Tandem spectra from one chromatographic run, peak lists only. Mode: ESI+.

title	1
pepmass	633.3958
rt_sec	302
[97.0274,7]
[111.0746,6]
[185.1317,6]
[189.1574,6]
[203.1088,7]
[207.2069,6]
[217.1548,6]
[235.1660,10]
[317.0200,7]
[321.2636,7]
[389.3092,6]
[401.0261,8]
[407.3372,9]
[425.3512,8]
[453.2078,9]
[471.3064,6]
[471.3467,100]
[472.2477,6]
[472.3548,48]
[473.3513,10]
[579.2957,8]
[596.2079,6]
$$$$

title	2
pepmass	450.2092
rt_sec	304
[97.0623,16]
[105.0720,20]
[131.0825,19]
[133.1030,25]
[147.1201,15]
[166.0941,19]
[168.1110,17]
[172.1187,16]
[188.1419,49]
[216.1372,15]
[239.0972,16]
[270.1360,16]
[274.1201,23]
[309.9778,18]
[321.1927,17]
[322.1784,16]
[330.1642,31]
[339.2241,16]
[390.1629,34]
[390.1982,50]
[405.0934,16]
[450.2097,100]
$$$$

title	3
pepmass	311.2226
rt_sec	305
[125.0445,14]
[134.1029,10]
[154.0557,11]
[158.0454,14]
[164.0363,13]
[165.1228,10]
[173.9262,7]
[179.1319,9]
[180.0893,16]
[191.1062,10]
[199.0616,13]
[209.1188,100]
[210.1349,14]
[237.1160,19]
[239.1645,8]
[269.0765,11]
[293.0747,10]
$$$$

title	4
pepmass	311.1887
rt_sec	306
[97.0347,23]
[133.0958,14]
[135.0566,19]
[150.0572,21]
[153.0467,16]
[163.0457,14]
[164.0342,5]
[166.0898,13]
[198.1086,12]
[200.1996,10]
[209.1192,100]
[210.1008,9]
[217.1608,15]
[218.8712,12]
[220.1558,7]
[237.1066,10]
[239.1416,21]
[249.1902,16]
[262.1376,6]
[309.2285,10]
$$$$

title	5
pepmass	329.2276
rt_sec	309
[142.9992,8]
[161.0928,10]
[173.0635,12]
[177.1628,11]
[179.1040,10]
[198.1018,9]
[221.0006,8]
[240.1060,8]
[253.2007,9]
[265.0733,5]
[278.1867,7]
[329.2320,100]
$$$$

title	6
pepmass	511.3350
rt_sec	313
[145.1001,15]
[167.1214,10]
[177.0818,14]
[187.1142,14]
[201.1818,11]
[261.1711,13]
[271.1807,16]
[281.1051,13]
[298.0662,10]
[303.1372,10]
[307.0911,12]
[332.2464,11]
[335.0355,10]
[340.2630,12]
[353.1223,13]
[419.2108,9]
[419.3008,11]
[439.3199,10]
[451.2951,9]
[467.3542,13]
[509.3315,14]
[511.3398,100]
$$$$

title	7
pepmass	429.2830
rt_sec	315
[109.0654,20]
[132.0877,13]
[137.9744,19]
[183.0242,13]
[191.0692,16]
[226.1424,16]
[227.1584,17]
[246.9403,10]
[255.0741,14]
[259.0865,10]
[292.9085,16]
[311.1942,11]
[327.1301,12]
[327.1541,10]
[338.0355,11]
[342.2520,11]
[345.2190,12]
[347.2275,11]
[355.2630,12]
[367.1737,17]
[387.2426,11]
[429.2783,100]
$$$$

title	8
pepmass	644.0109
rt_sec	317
[147.0715,15]
[147.1202,14]
[184.9995,18]
[185.1188,18]
[189.1291,15]
[203.0557,18]
[228.9055,17]
[315.1114,14]
[352.8305,17]
[361.2060,15]
[371.0489,14]
[394.9630,15]
[402.2248,14]
[439.0309,14]
[487.3336,23]
[528.3101,14]
[553.3931,14]
[554.3286,14]
[602.0222,100]
[612.6812,14]
[613.2590,17]
[644.0118,47]
$$$$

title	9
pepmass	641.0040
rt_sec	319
[155.0091,9]
[184.9704,8]
[239.1748,11]
[255.2737,13]
[257.2337,9]
[300.2227,10]
[319.2446,10]
[326.2535,9]
[332.2172,8]
[336.9983,10]
[392.7352,10]
[410.1695,10]
[424.0123,10]
[455.2153,12]
[463.2985,13]
[532.2640,11]
[540.0026,9]
[574.3478,9]
[580.9520,9]
[602.0196,100]
[603.0345,14]
[641.0109,20]
$$$$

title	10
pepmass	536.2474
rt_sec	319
[117.0680,18]
[135.0577,20]
[139.1070,17]
[165.0928,17]
[181.1049,17]
[187.1438,14]
[214.1559,100]
[227.0435,14]
[254.0522,17]
[264.1879,17]
[297.1703,13]
[331.1157,18]
[356.1864,22]
[373.1489,13]
[410.1643,14]
[415.2470,16]
[416.1931,23]
[440.3217,15]
[470.7907,18]
[476.2224,30]
[476.3531,18]
[477.2166,20]
$$$$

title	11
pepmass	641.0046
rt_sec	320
[99.9921,17]
[147.0444,21]
[175.1178,19]
[213.0912,12]
[223.9770,17]
[292.9349,13]
[411.1799,15]
[440.5030,17]
[483.3116,16]
[485.0798,14]
[509.6534,14]
[511.3128,15]
[533.3423,15]
[537.9667,13]
[539.9414,13]
[561.8181,13]
[581.1593,15]
[599.3116,15]
[602.0287,100]
[603.2791,15]
[622.0374,15]
[641.0130,18]
$$$$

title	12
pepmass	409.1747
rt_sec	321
[129.0535,13]
[135.0399,8]
[159.0105,9]
[217.1261,8]
[225.1272,8]
[257.0000,7]
[265.1559,8]
[269.8642,10]
[272.1788,11]
[283.1717,16]
[299.0921,17]
[333.1810,13]
[349.1672,12]
[350.1730,9]
[362.0723,12]
[367.1944,9]
[406.3318,7]
[409.1765,100]
$$$$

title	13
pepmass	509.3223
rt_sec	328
[95.0880,10]
[131.0846,6]
[166.1309,5]
[177.0067,6]
[192.0811,4]
[194.9992,6]
[195.0823,5]
[206.1542,7]
[233.9760,5]
[239.1762,6]
[253.0975,4]
[265.1406,6]
[271.2026,5]
[321.0284,7]
[342.2142,5]
[345.2090,5]
[413.4907,5]
[462.3421,9]
[465.3366,5]
[467.2700,5]
[507.3065,34]
[509.3193,100]
$$$$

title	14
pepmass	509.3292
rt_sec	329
[107.0854,11]
[131.0823,16]
[136.0516,9]
[145.0592,10]
[161.0799,14]
[163.1262,8]
[179.1118,9]
[255.1022,9]
[261.2196,12]
[269.1198,11]
[270.1623,8]
[277.1288,12]
[328.6933,9]
[372.1636,10]
[391.3069,8]
[399.2260,10]
[429.1171,11]
[464.3061,8]
[466.3093,12]
[493.3256,10]
[507.2993,89]
[509.3246,100]
$$$$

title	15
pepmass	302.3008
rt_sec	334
[138.9629,33]
[152.9332,37]
[156.1708,41]
[159.1175,57]
[188.1105,41]
[193.1258,43]
[199.1066,49]
[268.3056,59]
[284.2951,100]
$$$$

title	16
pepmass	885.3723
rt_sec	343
[149.0954,17]
[177.0874,19]
[183.1185,19]
[195.1363,19]
[208.1186,15]
[263.1106,16]
[278.2242,14]
[323.1907,15]
[333.1271,25]
[333.1726,15]
[381.1992,20]
[411.1314,18]
[470.0507,18]
[507.2113,17]
[669.0068,16]
[713.9591,17]
[765.3357,16]
[765.9385,17]
[793.1228,16]
[825.3532,25]
[883.5321,19]
[885.3798,100]
$$$$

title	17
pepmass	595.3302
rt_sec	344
[134.0671,8]
[149.1350,8]
[207.1207,7]
[215.1459,8]
[257.1444,10]
[294.0639,8]
[317.1456,83]
[318.1438,14]
[319.1382,7]
[320.1131,7]
[335.1208,7]
[335.1549,100]
[336.1549,10]
[353.1640,38]
[507.2752,8]
[536.1926,8]
[538.3020,9]
[539.2537,8]
[553.2797,10]
[564.6669,7]
[593.3626,10]
[595.3251,16]
$$$$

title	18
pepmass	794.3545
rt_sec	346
[104.0483,8]
[117.0668,5]
[251.1676,6]
[292.1734,5]
[292.2043,26]
[293.2220,5]
[353.2251,7]
[375.2090,7]
[434.2277,5]
[435.2137,5]
[472.2738,4]
[495.2421,5]
[591.1755,5]
[607.0222,5]
[651.3339,5]
[674.3171,21]
[675.3134,7]
[713.9425,5]
[734.3295,25]
[735.3459,12]
[736.3500,10]
[794.3543,100]
$$$$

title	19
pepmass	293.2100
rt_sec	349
[118.0624,6]
[122.0726,8]
[131.0716,8]
[133.0966,5]
[136.0357,11]
[146.1032,9]
[159.0964,9]
[161.0998,9]
[188.1477,10]
[195.1380,9]
[197.0959,7]
[209.0686,5]
[211.0537,6]
[221.0430,5]
[230.1045,6]
[266.9159,7]
[269.2330,3]
[293.2085,100]
$$$$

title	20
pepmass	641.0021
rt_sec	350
[106.0692,23]
[171.1003,20]
[176.1527,26]
[177.1303,16]
[184.0759,31]
[197.0439,16]
[222.1500,21]
[261.1818,17]
[337.0117,18]
[340.2031,19]
[374.9673,16]
[385.2634,20]
[439.3466,18]
[480.3393,17]
[539.9964,18]
[556.2228,16]
[566.2840,20]
[573.3352,16]
[602.0358,100]
[603.0151,23]
[622.0172,16]
[639.2531,26]
$$$$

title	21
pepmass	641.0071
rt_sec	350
[147.1167,53]
[189.1218,33]
[189.1634,32]
[219.0148,30]
[295.2279,31]
[306.1466,37]
[310.9950,37]
[340.9860,34]
[348.2686,29]
[395.2804,37]
[412.3601,27]
[415.9738,27]
[435.3002,32]
[515.2708,39]
[539.0253,33]
[580.7106,37]
[602.0264,83]
[603.0256,54]
[610.1135,28]
[622.0263,31]
[637.3791,31]
[641.0051,100]
$$$$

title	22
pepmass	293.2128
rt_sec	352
[108.0442,7]
[142.1069,11]
[149.0949,12]
[150.0947,15]
[152.1162,20]
[154.0507,9]
[160.9489,13]
[164.1364,11]
[176.0721,12]
[178.1120,6]
[187.1148,10]
[194.9217,11]
[203.1491,12]
[216.1396,11]
[219.1685,12]
[220.1831,9]
[222.1380,7]
[249.0649,12]
[249.1768,11]
[249.1984,7]
[277.2086,12]
[293.2131,100]
$$$$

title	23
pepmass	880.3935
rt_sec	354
[121.0635,12]
[209.1087,10]
[229.1562,13]
[293.1162,11]
[318.2165,13]
[318.2537,12]
[319.2211,15]
[336.2481,11]
[341.6560,16]
[378.2228,10]
[408.4804,13]
[454.3030,12]
[477.1779,10]
[535.2891,11]
[563.2439,11]
[622.0377,13]
[760.3497,23]
[799.0048,11]
[820.3646,41]
[821.3563,15]
[822.3706,12]
[880.3904,100]
$$$$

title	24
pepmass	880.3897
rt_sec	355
[145.0656,14]
[176.1411,8]
[213.1279,9]
[215.1417,10]
[217.1928,8]
[223.0214,11]
[318.2244,9]
[378.2494,13]
[438.2544,8]
[442.8228,12]
[493.3563,11]
[547.3144,8]
[556.2795,9]
[568.3184,8]
[582.6205,16]
[640.3104,11]
[759.0071,8]
[760.3491,9]
[818.4270,8]
[820.3723,27]
[833.3322,8]
[880.4013,100]
$$$$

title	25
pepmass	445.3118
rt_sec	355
[109.1052,14]
[128.9179,8]
[136.9235,10]
[149.0533,12]
[173.1021,7]
[201.1576,8]
[204.1895,10]
[207.1511,11]
[225.1261,7]
[245.1400,8]
[257.2140,8]
[271.1357,8]
[275.1665,6]
[279.2108,9]
[280.1808,8]
[282.0491,7]
[287.1151,9]
[288.1695,11]
[303.2002,9]
[323.1498,9]
[336.1649,7]
[445.3142,100]
$$$$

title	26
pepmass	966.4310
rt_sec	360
[169.0990,8]
[237.1166,9]
[275.1880,8]
[292.1198,8]
[353.2903,10]
[381.0565,8]
[387.2262,11]
[402.2615,8]
[493.3107,8]
[494.3573,8]
[509.1084,8]
[518.1511,9]
[585.3516,9]
[587.4060,10]
[587.9122,9]
[633.9337,9]
[715.3366,11]
[846.3827,13]
[847.3967,14]
[906.3994,28]
[907.3805,10]
[966.4248,100]
$$$$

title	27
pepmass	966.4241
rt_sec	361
[105.0678,7]
[201.1293,8]
[239.2224,7]
[313.9623,8]
[402.2987,8]
[457.1465,7]
[480.9495,7]
[487.2986,7]
[493.3277,40]
[494.3543,11]
[509.3347,10]
[644.0109,8]
[664.1501,7]
[666.3165,7]
[668.3611,8]
[704.2197,10]
[786.3993,12]
[846.3799,7]
[906.4212,14]
[907.4163,18]
[916.6229,7]
[966.4362,100]
$$$$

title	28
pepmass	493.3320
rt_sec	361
[111.0041,17]
[128.0685,22]
[139.0410,21]
[151.0860,20]
[161.1320,14]
[182.1074,19]
[184.0733,34]
[193.0976,16]
[199.0320,20]
[241.0778,18]
[241.1559,14]
[249.0600,20]
[269.2217,16]
[292.1357,16]
[335.1860,15]
[426.1280,16]
[453.0923,18]
[461.3688,20]
[463.4654,18]
[474.9928,19]
[477.3313,16]
[493.3314,100]
$$$$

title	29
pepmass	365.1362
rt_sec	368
[117.0672,60]
[252.0920,80]
[275.1523,40]
[282.2836,80]
[284.2890,99]
[300.1577,75]
[320.1649,100]
[335.1958,74]
$$$$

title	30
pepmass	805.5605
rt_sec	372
[136.0880,6]
[192.1089,5]
[205.1162,7]
[206.1222,13]
[219.1317,6]
[220.1317,6]
[246.1257,10]
[247.1289,100]
[248.1317,14]
[317.2086,21]
[318.2151,16]
[333.1640,7]
[335.2183,52]
[336.2154,13]
[351.1740,4]
[493.3197,10]
$$$$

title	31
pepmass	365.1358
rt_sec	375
[105.0332,100]
[111.0824,15]
[121.0663,42]
[135.0746,25]
[137.0564,27]
[148.0857,40]
[160.9930,34]
[166.0800,20]
[186.8832,19]
[208.8931,13]
[243.1099,57]
[254.1322,21]
[284.2990,63]
[294.1305,28]
[295.0843,34]
[308.2203,34]
[309.1393,35]
[329.2768,24]
[330.3245,26]
$$$$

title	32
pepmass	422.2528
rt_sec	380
[121.1035,9]
[197.1304,7]
[204.9556,14]
[212.0640,15]
[227.1779,9]
[250.1005,17]
[251.0872,13]
[252.0781,13]
[255.1328,10]
[260.1789,9]
[289.1499,9]
[301.8249,9]
[310.1259,9]
[333.1692,17]
[341.2297,9]
[355.1500,10]
[361.0376,8]
[362.2281,75]
[366.1315,9]
[379.3023,9]
[381.2222,30]
[422.2475,100]
$$$$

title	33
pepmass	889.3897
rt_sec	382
[107.0522,58]
[155.0942,51]
[204.0613,41]
[217.1021,40]
[236.1580,38]
[249.1774,39]
[256.1284,39]
[265.1758,51]
[323.1960,40]
[327.2044,52]
[363.1655,43]
[366.1494,45]
[387.2193,45]
[421.1935,49]
[587.1062,53]
[625.0844,43]
[690.3879,38]
[709.3284,42]
[769.3364,43]
[829.3428,100]
[831.3270,55]
[839.4248,44]
$$$$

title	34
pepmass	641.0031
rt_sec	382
[173.1307,48]
[217.1345,46]
[286.1162,40]
[301.1841,49]
[324.1504,41]
[329.1295,51]
[349.9476,39]
[350.2373,41]
[365.1369,40]
[397.1711,41]
[405.2884,43]
[453.3322,52]
[479.9863,39]
[482.9754,52]
[507.2812,59]
[512.3713,54]
[541.2437,42]
[601.9888,39]
[602.0372,100]
[605.4657,41]
[622.0248,41]
[639.3355,40]
$$$$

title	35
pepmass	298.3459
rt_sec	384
[108.0894,6]
[146.9991,6]
[152.1232,6]
[152.9822,7]
[158.1888,26]
[165.9833,7]
[177.1029,7]
[185.1336,5]
[186.2166,15]
[197.8917,3]
[203.1792,5]
[211.1405,5]
[213.1711,6]
[233.1098,5]
[241.1972,8]
[257.8666,4]
[261.2227,7]
[285.1008,5]
[298.3503,100]
$$$$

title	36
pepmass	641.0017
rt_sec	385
[159.1009,27]
[165.0889,35]
[169.0866,39]
[179.0847,32]
[185.1215,37]
[227.1607,31]
[246.0778,27]
[266.2151,27]
[273.1117,28]
[279.2149,26]
[327.0814,46]
[337.1707,27]
[437.1428,30]
[484.3290,38]
[537.0797,33]
[538.0015,27]
[543.3109,27]
[547.0354,27]
[558.3100,31]
[580.4060,30]
[602.0239,100]
[609.1981,31]
$$$$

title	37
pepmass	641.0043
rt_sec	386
[140.0683,59]
[141.0920,55]
[185.0916,44]
[203.1128,43]
[252.1693,60]
[279.0891,46]
[291.1537,41]
[310.7788,61]
[313.1753,52]
[327.2180,62]
[335.1276,54]
[395.3186,59]
[423.8590,52]
[430.2144,49]
[447.1232,57]
[487.2451,47]
[499.2907,48]
[527.2150,42]
[529.3187,43]
[548.6960,46]
[602.0176,100]
[637.4422,49]
$$$$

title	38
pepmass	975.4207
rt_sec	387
[229.1354,17]
[235.1598,12]
[295.1394,13]
[301.1404,16]
[316.1835,22]
[413.2368,15]
[425.1675,12]
[426.2650,12]
[495.3102,13]
[539.2209,14]
[543.2352,12]
[546.6410,15]
[581.3971,16]
[603.4199,16]
[847.2238,13]
[877.4276,12]
[915.3929,29]
[916.3805,32]
[917.4066,15]
[918.3777,12]
[939.0507,15]
[975.4277,100]
$$$$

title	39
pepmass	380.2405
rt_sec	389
[144.9879,12]
[161.1013,17]
[163.1150,11]
[167.0358,11]
[184.1180,8]
[197.0555,13]
[208.1297,12]
[209.0742,10]
[223.1263,12]
[225.0908,9]
[238.1375,11]
[240.1104,6]
[268.1152,28]
[269.1222,35]
[283.0796,13]
[293.9364,5]
[297.0773,11]
[298.2093,11]
[315.0652,16]
[329.1673,10]
[373.9640,15]
[380.2453,100]
$$$$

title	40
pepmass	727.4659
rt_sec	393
[99.0792,15]
[117.0671,16]
[132.0547,11]
[145.1001,15]
[147.0461,20]
[192.1082,12]
[195.1167,12]
[201.1594,13]
[230.1268,12]
[237.1276,17]
[310.1539,11]
[375.1555,11]
[436.2636,16]
[497.3537,10]
[551.2189,13]
[552.2311,12]
[569.6943,14]
[571.1746,11]
[651.4013,10]
[666.4216,13]
[703.4133,11]
[727.4592,100]
$$$$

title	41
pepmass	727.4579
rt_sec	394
[110.0692,48]
[117.0636,56]
[121.1036,60]
[139.0572,55]
[143.0999,56]
[210.1514,46]
[229.1121,50]
[283.0626,61]
[295.2243,87]
[308.1992,56]
[351.2258,56]
[383.2197,100]
[398.6608,73]
[423.2480,66]
[467.3823,55]
[468.3029,74]
[499.2802,91]
[527.3647,46]
[607.3397,47]
[690.4819,46]
[695.3250,48]
[724.2944,47]
$$$$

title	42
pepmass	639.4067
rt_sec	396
[121.0349,7]
[131.0842,6]
[132.8889,5]
[151.0784,6]
[173.0852,5]
[185.1334,5]
[270.0726,7]
[275.1511,5]
[299.8447,7]
[311.1237,5]
[315.0137,6]
[351.2279,6]
[373.2562,7]
[518.0052,5]
[520.2969,6]
[554.2953,5]
[574.4858,5]
[579.0938,6]
[581.0536,7]
[602.0310,9]
[623.4861,6]
[639.4131,100]
$$$$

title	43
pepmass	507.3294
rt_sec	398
[133.0654,4]
[143.1404,4]
[147.1137,3]
[171.0753,5]
[175.1336,3]
[199.1252,5]
[200.0961,6]
[203.0668,4]
[207.0392,4]
[233.1027,3]
[244.1155,4]
[245.1448,4]
[280.2577,4]
[287.1987,3]
[299.1980,4]
[300.7921,4]
[314.0751,3]
[416.9885,4]
[419.2241,4]
[421.2189,8]
[467.3362,4]
[507.3279,100]
$$$$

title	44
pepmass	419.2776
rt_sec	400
[112.0470,8]
[121.0973,9]
[145.1077,8]
[180.9552,7]
[199.1003,10]
[202.0582,5]
[233.1089,9]
[235.1179,6]
[241.1985,32]
[243.1772,6]
[294.1385,9]
[310.0677,7]
[333.1685,12]
[341.2441,10]
[357.1850,5]
[371.9632,4]
[393.1462,9]
[393.1918,33]
[394.2009,6]
[419.2808,100]
$$$$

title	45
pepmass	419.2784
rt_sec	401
[133.1017,9]
[155.0646,8]
[186.0488,10]
[189.1632,11]
[212.8746,13]
[241.1995,16]
[266.1788,14]
[293.1385,11]
[301.1303,6]
[315.2024,8]
[331.0098,14]
[339.1448,4]
[370.0275,10]
[371.0745,14]
[419.2756,100]
$$$$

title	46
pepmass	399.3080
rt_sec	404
[115.9523,59]
[165.0895,74]
[165.1234,92]
[167.0616,44]
[205.1215,53]
[210.9210,60]
[221.1574,59]
[227.1138,45]
[228.8998,44]
[228.9846,58]
[229.9211,60]
[256.1741,52]
[263.1667,45]
[273.2579,41]
[279.0151,45]
[283.2710,100]
[305.2074,61]
[310.3071,40]
[343.2188,44]
[357.1179,44]
[376.9407,59]
[392.9678,44]
$$$$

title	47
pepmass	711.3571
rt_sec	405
[133.1046,16]
[173.1344,20]
[199.1513,19]
[212.1164,17]
[217.1210,100]
[218.1095,17]
[235.1367,42]
[239.1275,16]
[259.1579,16]
[267.0082,21]
[275.1697,20]
[277.1342,20]
[279.1210,18]
[295.1566,27]
[312.2004,20]
[325.1585,17]
[332.1621,17]
[337.1623,19]
[457.1905,19]
[515.2903,22]
[652.3528,19]
[711.3654,36]
$$$$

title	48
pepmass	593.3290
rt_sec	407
[115.0756,3]
[116.0582,5]
[126.0155,3]
[156.0919,3]
[161.0984,4]
[162.1306,3]
[166.0869,4]
[167.0095,3]
[169.0954,3]
[171.1188,3]
[199.1137,3]
[211.1178,3]
[233.0904,4]
[243.0555,3]
[279.2047,4]
[335.1904,3]
[379.2268,4]
[379.3034,3]
[543.3922,3]
[549.2841,3]
[577.2081,3]
[593.3295,100]
$$$$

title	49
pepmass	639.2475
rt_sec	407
[105.0609,31]
[121.0668,33]
[155.1015,50]
[172.8811,35]
[179.1043,34]
[184.0767,33]
[193.9279,34]
[311.1547,36]
[327.6610,31]
[486.2303,37]
[502.1984,31]
[517.2118,72]
[518.2096,47]
[536.2346,34]
[552.2248,100]
[553.2585,47]
[579.2212,72]
[580.2339,35]
[582.0099,36]
[595.2484,33]
[621.2275,62]
[622.2202,48]
$$$$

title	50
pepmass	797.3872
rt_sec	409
[131.0866,30]
[184.0743,29]
[185.0957,18]
[197.1265,28]
[199.1171,16]
[207.1036,18]
[207.1698,18]
[241.1543,16]
[243.1337,100]
[261.1453,24]
[291.0138,17]
[303.1559,34]
[315.1562,17]
[379.1814,18]
[403.2164,15]
[442.2541,17]
[445.1760,17]
[506.2025,17]
[587.5134,16]
[595.0428,19]
[717.7987,18]
[795.5165,21]
$$$$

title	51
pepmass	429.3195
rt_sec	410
[95.0862,67]
[119.0877,50]
[153.0484,62]
[173.1292,51]
[175.1608,60]
[177.0539,55]
[185.0053,52]
[209.1287,64]
[211.1460,60]
[212.1106,56]
[216.1199,85]
[219.1391,71]
[233.2027,69]
[286.1810,53]
[292.7632,51]
[293.1823,52]
[307.2880,72]
[325.3095,56]
[351.3789,52]
[362.3018,76]
[393.2762,67]
[427.3181,100]
$$$$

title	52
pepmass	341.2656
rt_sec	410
[119.0677,91]
[191.1720,57]
[219.9181,100]
[225.2187,82]
[258.1811,83]
[298.1780,92]
$$$$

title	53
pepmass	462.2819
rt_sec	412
[107.0874,21]
[121.0623,18]
[123.1113,15]
[145.1090,15]
[147.0769,12]
[148.1167,14]
[150.1220,12]
[160.9816,14]
[181.1229,68]
[187.1145,16]
[190.1242,13]
[208.1290,17]
[209.1355,22]
[212.0642,13]
[223.1460,16]
[293.1278,13]
[350.1549,39]
[369.3152,12]
[402.2617,22]
[404.2592,13]
[420.2757,12]
[462.2838,100]
$$$$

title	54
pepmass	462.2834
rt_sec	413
[95.0845,11]
[114.8760,11]
[129.9821,11]
[133.1002,11]
[150.1278,12]
[151.1532,10]
[162.1295,29]
[163.1098,35]
[181.1200,23]
[183.1188,12]
[190.1260,12]
[191.1095,11]
[208.0380,12]
[208.1306,29]
[209.1326,23]
[216.1035,10]
[228.1472,13]
[290.1336,19]
[350.1584,41]
[402.2672,37]
[403.2590,17]
[462.2875,100]
$$$$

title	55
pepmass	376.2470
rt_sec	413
[136.1125,7]
[137.1149,8]
[153.0328,6]
[164.1057,17]
[183.0280,6]
[203.0756,8]
[204.0948,9]
[206.9710,9]
[217.1236,8]
[227.9013,3]
[264.1187,26]
[264.9538,3]
[265.1254,6]
[301.1967,6]
[311.2972,4]
[316.2215,27]
[317.1873,7]
[317.2299,5]
[374.2920,4]
[376.2497,100]
$$$$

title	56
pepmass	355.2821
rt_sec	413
[99.0296,19]
[109.0958,17]
[111.0830,21]
[136.1114,80]
[137.1173,48]
[141.1516,33]
[155.1084,56]
[156.1029,24]
[164.0810,18]
[164.1087,47]
[182.1199,100]
[199.1686,20]
[200.1269,22]
[230.1493,20]
[301.2199,22]
[337.2202,20]
$$$$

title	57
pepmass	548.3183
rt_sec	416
[129.0463,14]
[146.0937,11]
[157.0910,13]
[204.1463,12]
[206.1458,11]
[234.1474,37]
[234.1830,11]
[251.1526,12]
[252.1552,28]
[264.1549,10]
[295.1676,11]
[312.1768,14]
[316.1446,22]
[318.2031,13]
[377.1624,13]
[436.1904,17]
[446.2510,12]
[488.2935,27]
[489.2995,11]
[507.3066,14]
[528.4778,11]
[548.3173,100]
$$$$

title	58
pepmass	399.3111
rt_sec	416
[115.9593,8]
[133.9677,13]
[173.1341,6]
[213.0797,5]
[252.2435,4]
[262.1694,8]
[299.1643,5]
[330.2214,5]
[351.1164,7]
[353.3205,6]
[357.2523,7]
[393.9870,8]
[394.9426,3]
[397.2326,9]
[399.3054,100]
$$$$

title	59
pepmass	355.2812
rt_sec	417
[98.0470,6]
[101.0390,11]
[113.0772,13]
[129.0698,14]
[131.0856,7]
[147.0822,10]
[155.0140,12]
[155.1008,10]
[157.1050,9]
[160.9915,4]
[165.0958,10]
[169.1465,9]
[244.2225,14]
[248.1300,6]
[263.2020,12]
[290.9812,6]
[355.2792,100]
$$$$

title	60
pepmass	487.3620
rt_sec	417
[95.0887,6]
[121.0960,7]
[134.1051,6]
[158.0682,5]
[165.1239,13]
[178.1419,5]
[190.1167,6]
[192.0835,6]
[193.1212,7]
[207.1351,5]
[215.1650,5]
[269.1722,10]
[280.1713,5]
[289.2714,5]
[300.2371,7]
[352.3122,6]
[398.2156,7]
[407.3336,5]
[412.1163,6]
[439.3214,9]
[440.3076,5]
[487.3604,100]
$$$$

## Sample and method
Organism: Trachymyrmex septentrionalis fungus garden (with Leucoagaricus fungus)
Acquired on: maXis
Health: healthy
Latitude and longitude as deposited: 30.46 N, 84.38 W
Method: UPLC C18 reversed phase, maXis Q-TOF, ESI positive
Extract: dichloromethane-methanol 2:1
Material: fungus garden
Setting: Florida (colony collection site)
Data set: Fungus-growing T. septentrionalis Gardens Extracts LC-MS/MS
